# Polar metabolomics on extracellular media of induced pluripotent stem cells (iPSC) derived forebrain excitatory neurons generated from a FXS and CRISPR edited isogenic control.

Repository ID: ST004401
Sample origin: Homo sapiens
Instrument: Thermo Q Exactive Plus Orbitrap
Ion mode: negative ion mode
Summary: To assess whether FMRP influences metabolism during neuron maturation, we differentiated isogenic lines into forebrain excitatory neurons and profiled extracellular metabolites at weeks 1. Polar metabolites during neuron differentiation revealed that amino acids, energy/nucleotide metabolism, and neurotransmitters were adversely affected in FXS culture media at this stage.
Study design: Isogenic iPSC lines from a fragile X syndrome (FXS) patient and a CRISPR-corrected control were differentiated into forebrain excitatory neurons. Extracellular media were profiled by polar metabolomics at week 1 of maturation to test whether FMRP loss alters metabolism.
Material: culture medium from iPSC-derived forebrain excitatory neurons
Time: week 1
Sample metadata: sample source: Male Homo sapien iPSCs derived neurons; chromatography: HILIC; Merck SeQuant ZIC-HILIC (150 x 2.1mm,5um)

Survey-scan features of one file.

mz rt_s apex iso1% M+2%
249.049 300 4.3e5 12 -
165.068 300 3.6e5 - -
206.082 300 3.4e5 - -
282.135 300 3.2e5 14 -
180.066 302 7.8e5 - -
293.176 302 2.6e5 - -
164.079 303 5.6e5 - -
204.064 303 2.6e5 - -
170.996 304 2.9e5 - -
91.029 306 9.8e5 - -
82.028 307 7.3e5 - -
133.051 307 6.6e5 - -
468.130 307 2.5e5 21 -
89.023 309 2.8e6 - -
292.141 310 3.0e5 15 -
328.046 312 1.4e6 10 1
135.030 312 2.9e5 - -
89.023 313 9.0e6 - -
166.053 313 9.7e5 - -
89.023 314 1.2e7 - -
105.045 314 6.7e5 - -
122.035 314 6.3e5 - -
89.023 319 1.8e7 4 -
132.056 320 2.3e6 - -
92.024 323 7.4e5 - -
89.023 326 1.3e7 - -
146.965 326 1.3e6 - -
130.040 326 5.6e5 - -
209.949 329 1.1e6 13 15
322.069 329 7.6e5 8 4
188.092 329 2.6e5 - -
132.056 332 2.4e6 - -
145.051 332 1.9e6 - -
118.040 332 1.1e6 - -
148.051 332 1.0e6 - -
120.056 332 9.1e5 8 -
130.040 332 8.5e5 - -
133.051 332 7.9e5 - -
136.051 332 6.6e5 - -
93.033 332 5.7e5 - -
147.067 332 5.3e5 7 -
128.034 333 7.1e5 - -
121.028 333 2.6e5 - -
79.955 335 4.3e5 - -
80.964 336 4.2e5 - -
122.975 337 8.1e5 - -
79.955 340 1.3e6 - -
94.979 342 1.5e6 - -
236.973 342 4.5e5 - -
237.056 342 4.5e5 - -
106.040 343 1.2e7 - -
107.035 343 5.8e6 - -
109.039 343 2.3e6 - -
122.975 343 1.8e6 - -
91.029 343 1.5e6 - -
130.040 343 1.3e6 - -
105.045 343 1.0e6 - -
82.028 343 8.1e5 - -
95.024 343 4.4e5 - -
129.038 343 4.2e5 - -
119.024 343 4.2e5 - -
158.046 343 2.9e5 - -
200.094 343 2.8e5 - -
235.076 343 6.7e5 - -
237.091 344 2.8e8 8 5
259.074 344 8.0e5 10 -
87.044 344 2.8e5 - -
475.191 345 2.2e7 19 8
128.034 346 8.2e6 - -
130.090 346 1.6e6 17 -
130.088 346 1.6e6 17 -
109.039 346 1.2e6 - -
130.094 346 3.2e5 - -
238.090 347 1.4e6 - -
76.969 347 4.1e5 - -
130.086 349 1.3e8 7 -
80.964 349 4.8e5 - -
131.083 350 5.0e5 - -
137.103 350 4.2e5 - -
79.955 352 9.4e5 - -
83.024 353 9.9e5 - -
91.029 353 7.2e5 - -
93.033 353 5.4e5 - -
134.046 353 4.3e5 - -
109.040 354 1.5e6 - -
130.081 354 5.1e5 - -
149.046 354 3.2e5 - -
121.051 356 8.9e5 - -
130.040 356 6.5e5 8 -
130.092 356 6.0e5 - -
126.935 356 4.4e5 - -
148.043 357 2.6e6 - -
203.082 359 1.3e7 12 -
116.049 359 3.0e5 - -
516.224 359 7.2e5 21 3
497.173 360 3.5e6 18 8
411.057 360 3.9e5 14 10
131.090 361 2.2e6 - -
448.180 362 2.6e5 21 9
166.053 363 7.2e5 - -
94.979 364 1.8e6 - -
322.069 364 9.1e5 8 5
463.164 364 5.2e5 22 -
225.064 366 3.1e5 - -
80.964 367 4.4e5 - -
278.125 369 5.9e5 13 -
137.035 370 3.4e5 - -
158.081 370 3.0e5 - -
145.051 372 1.8e6 9 -
132.056 372 1.7e6 - -
166.053 372 8.1e5 - -
82.028 372 6.3e5 - -
94.979 374 1.8e6 - -
166.053 379 1.0e6 - -
94.979 380 1.9e6 - -
174.076 383 4.7e5 - -
106.040 385 6.1e6 - -
132.056 385 2.3e6 - -
130.040 385 8.1e5 - -
172.957 387 4.2e5 - -
106.040 390 8.1e6 - -
107.035 390 4.4e6 - -
145.051 390 1.9e6 - -
109.040 390 1.8e6 6 -
91.029 390 1.1e6 6 -
122.035 390 7.9e5 - -
136.051 390 7.1e5 7 -
159.067 390 6.8e5 11 -
98.023 390 2.7e5 - -
132.056 393 1.7e6 - -
130.040 393 5.7e5 - -
255.133 393 2.7e5 11 -
116.066 395 5.1e5 - -
106.980 395 4.0e5 - -
81.044 395 3.3e5 - -
134.046 395 3.2e5 - -
116.071 397 7.4e7 0 -
117.074 397 4.1e6 2 -
107.035 397 3.3e6 - -
122.975 397 7.4e5 - -
93.033 399 5.1e5 - -
116.066 402 4.5e5 - -
172.061 403 3.8e6 8 -
94.979 403 2.5e6 - -
306.120 405 8.2e5 12 -
128.071 405 6.5e5 - -
122.975 406 8.0e5 - -
340.104 406 4.9e5 20 2
91.029 407 8.5e5 5 -
92.024 407 5.0e5 - -
134.046 407 4.1e5 - -
76.969 409 7.0e5 - -
114.050 409 3.9e5 - -
204.089 409 2.9e5 - -
152.001 409 2.8e5 - -
94.979 410 2.9e6 - -
237.124 410 7.9e5 - -
169.097 410 4.3e5 12 -
146.965 410 2.6e5 - -
80.964 412 4.6e5 - -
114.055 413 8.8e7 0 -
115.058 413 5.0e6 8 -
83.024 415 1.3e6 - -
91.029 415 8.8e5 - -
383.123 415 8.1e5 17 2
82.028 415 5.8e5 - -
202.048 415 4.5e5 14 -
180.066 416 9.6e6 10 -
106.040 416 6.4e6 - -
132.056 416 1.7e6 - -
145.051 416 1.7e6 - -
109.040 416 1.5e6 - -
118.040 416 7.7e5 - -
121.051 416 7.2e5 - -
130.040 416 6.9e5 - -
122.035 416 6.2e5 - -
114.051 416 6.1e5 - -
93.033 416 6.1e5 - -
92.024 416 6.0e5 - -
90.008 416 5.1e5 - -
186.086 416 4.0e5 - -
81.044 416 3.9e5 - -
112.039 416 3.8e5 - -
170.996 416 3.2e5 - -
111.019 416 3.0e5 - -
216.090 416 2.9e5 - -
86.023 416 2.6e5 - -
301.077 417 8.2e5 10 -
419.155 417 5.3e5 19 3
154.098 417 3.1e5 - -
216.099 419 2.7e7 8 -
198.088 419 5.0e5 11 -
217.096 420 2.9e5 - -
455.188 421 7.2e5 18 3
238.081 425 2.8e5 - -
107.035 426 2.8e6 - -
132.056 426 1.3e6 - -
83.024 426 8.0e5 - -
91.029 426 6.2e5 - -
121.051 426 5.7e5 - -
122.035 426 4.6e5 - -
136.051 426 4.5e5 - -
81.044 426 3.0e5 - -
130.040 432 3.7e5 - -
135.029 433 2.0e6 5 -
90.970 435 2.6e5 - -
136.051 438 2.8e5 9 -
83.024 445 5.5e5 - -
91.029 445 4.3e5 - -
195.810 446 2.9e5 - -
80.915 448 7.4e5 - -
78.918 448 6.5e5 - -
134.046 449 3.6e5 - -
293.176 449 2.9e5 19 -
295.097 449 2.6e5 11 2
328.169 451 2.6e5 15 31
330.919 451 2.8e5 - -
208.934 452 1.6e6 - -
210.931 452 7.0e5 - -
155.910 452 3.2e5 - -
378.152 452 1.2e6 17 -
292.104 454 4.9e6 13 3
162.842 454 1.9e6 - -
163.839 454 1.5e6 - -
232.925 454 8.7e5 - -
166.834 454 7.5e5 - -
167.833 454 4.7e5 - -
130.040 454 3.7e5 - -
168.831 454 3.6e5 - -
91.029 454 3.6e5 - -
312.909 454 3.1e5 26 42
198.954 454 2.8e5 - -
164.839 455 1.8e6 - -
136.051 455 3.6e5 - -
130.888 456 4.6e6 11 41
128.891 456 3.9e6 12 -
94.924 456 1.0e6 - -
144.869 456 4.0e5 - -
288.909 456 3.0e5 - -
134.883 456 3.0e5 - -
92.927 458 1.4e6 - -
146.866 458 4.4e5 - -
160.061 459 2.0e6 8 -
96.969 459 1.6e6 - -
165.836 459 1.5e6 - -
285.046 459 9.4e5 4 4
98.966 459 7.0e5 - -
80.964 459 4.3e5 - -
207.068 459 3.7e5 - -
280.104 460 6.2e6 10 2
286.912 460 7.0e5 - -
236.077 460 3.3e5 8 -
217.048 461 1.4e7 7 35
181.071 461 2.5e6 7 -
132.867 462 3.8e5 - -
152.871 462 2.8e5 - -
126.935 464 5.2e5 - -
134.894 465 4.6e5 - -
197.807 465 3.8e5 - -
369.121 467 2.9e5 13 2
176.009 469 4.5e5 - -
215.032 471 1.2e7 7 35
107.035 471 2.0e6 - -
91.029 471 5.1e5 - -
126.935 471 4.5e5 - -
300.130 472 3.5e5 12 -
83.024 474 6.7e5 - -
118.045 474 2.7e5 - -
74.023 475 3.1e6 3 -
72.008 475 5.4e5 - -
259.091 475 2.0e6 8 -
306.100 475 4.6e5 - -
118.050 477 4.3e7 5 -
298.115 477 7.9e6 11 2
203.028 477 3.3e5 - -
118.041 480 2.8e5 - -
94.979 481 2.2e6 - -
165.040 481 5.6e5 7 -
88.039 482 1.9e6 - -
295.103 482 3.2e5 11 -
107.035 484 1.9e6 - -
131.035 484 6.7e5 - -
130.050 485 2.3e6 5 -
93.033 485 5.2e5 - -
310.115 486 7.4e5 13 -
83.024 487 4.3e5 - -
91.029 487 3.9e5 - -
93.044 487 2.6e5 - -
179.055 488 1.0e6 8 -
101.023 490 5.1e5 - -
71.012 490 5.1e5 - -
176.043 490 2.7e5 - -
307.115 490 2.5e5 - -
131.034 491 4.9e5 - -
91.029 491 3.9e5 - -
136.051 491 3.4e5 - -
93.045 491 3.0e5 - -
334.126 491 2.8e5 16 6
367.105 491 3.3e6 14 3
154.061 492 1.5e7 7 -
113.023 492 1.1e6 - -
366.109 492 8.8e5 - -
93.033 492 4.8e5 - -
161.045 494 1.1e6 - -
101.023 494 5.2e5 - -
85.028 494 3.3e5 - -
75.007 494 2.9e5 - -
325.126 495 1.1e6 12 2
322.114 495 7.4e5 - -
121.028 495 2.8e5 - -
165.018 495 2.7e5 - -
145.061 497 1.6e7 6 1
127.050 497 1.3e6 - -
167.043 497 3.9e5 - -
131.045 497 3.6e5 - -
313.113 497 7.4e5 13 2
193.035 498 8.1e6 7 1
107.035 498 2.0e6 - -
128.034 498 1.3e6 6 -
124.006 498 1.2e6 - -
175.024 498 3.3e5 - -
266.088 504 8.5e5 10 3
106.040 505 3.8e6 - -
487.179 505 1.7e6 20 4
131.045 505 8.9e5 - -
91.029 505 4.9e5 - -
120.056 505 3.6e5 - -
146.045 505 3.3e5 - -
116.071 508 2.9e6 - -
473.163 509 5.4e5 19 5
82.028 510 3.0e5 - -
341.109 510 2.4e6 13 3
496.179 511 1.5e6 20 -
404.105 511 7.2e5 11 5
83.024 511 6.5e5 - -
136.051 511 4.5e5 6 -
88.039 513 2.8e5 - -
80.964 514 3.7e5 - -
91.029 516 3.9e5 - -
446.152 519 9.6e5 17 4
107.035 521 1.7e6 - -
83.024 521 5.3e5 - -
80.964 521 3.4e5 - -
104.034 523 1.1e7 - -
104.034 526 1.3e7 3 -
94.979 526 2.1e6 - -
231.060 526 2.0e6 - -
281.087 526 1.2e6 9 -
151.062 526 5.6e5 - -
189.012 526 4.6e5 - -
136.051 526 4.0e5 - -
239.040 526 2.8e5 - -
74.023 527 1.9e6 3 -
114.055 527 1.0e6 - -
174.040 529 5.0e5 7 -
136.051 533 3.4e5 - -
80.964 533 3.3e5 - -
136.043 537 2.8e5 - -
83.024 540 5.3e5 - -
76.969 542 5.4e5 - -
80.964 542 3.4e5 - -
147.067 542 2.5e5 - -
94.979 543 2.3e6 - -
107.035 545 2.2e6 - -
132.056 545 1.1e6 - -
83.024 545 5.5e5 - -
91.029 545 5.3e5 - -
122.035 545 4.5e5 - -
136.051 545 3.9e5 - -
130.040 546 3.5e5 - -
126.935 548 3.6e5 - -
294.084 548 5.6e5 12 3
90.970 549 3.4e5 - -
82.028 553 3.0e5 - -
91.029 555 4.4e5 - -
172.957 555 3.8e5 - -
118.040 556 5.3e5 - -
136.051 556 3.0e5 - -
113.023 556 2.7e5 - -
114.055 559 7.6e5 - -
103.002 562 2.8e5 - -
80.964 564 3.2e5 - -
101.023 566 4.3e5 - -
239.016 566 2.7e5 - -
85.028 568 4.3e5 - -
122.035 568 3.4e5 - -
83.024 569 5.5e5 - -
80.964 569 3.4e5 - -
120.056 569 3.1e5 - -
82.028 569 3.0e5 - -
130.040 569 2.9e5 - -
71.012 569 2.6e5 - -
91.029 572 3.1e5 - -
193.024 572 2.7e5 - -
131.034 574 1.9e6 - -
93.033 574 5.1e5 - -
94.979 575 1.9e6 - -
101.023 575 8.2e5 6 -
193.027 575 3.7e5 - -
71.012 575 3.6e5 - -
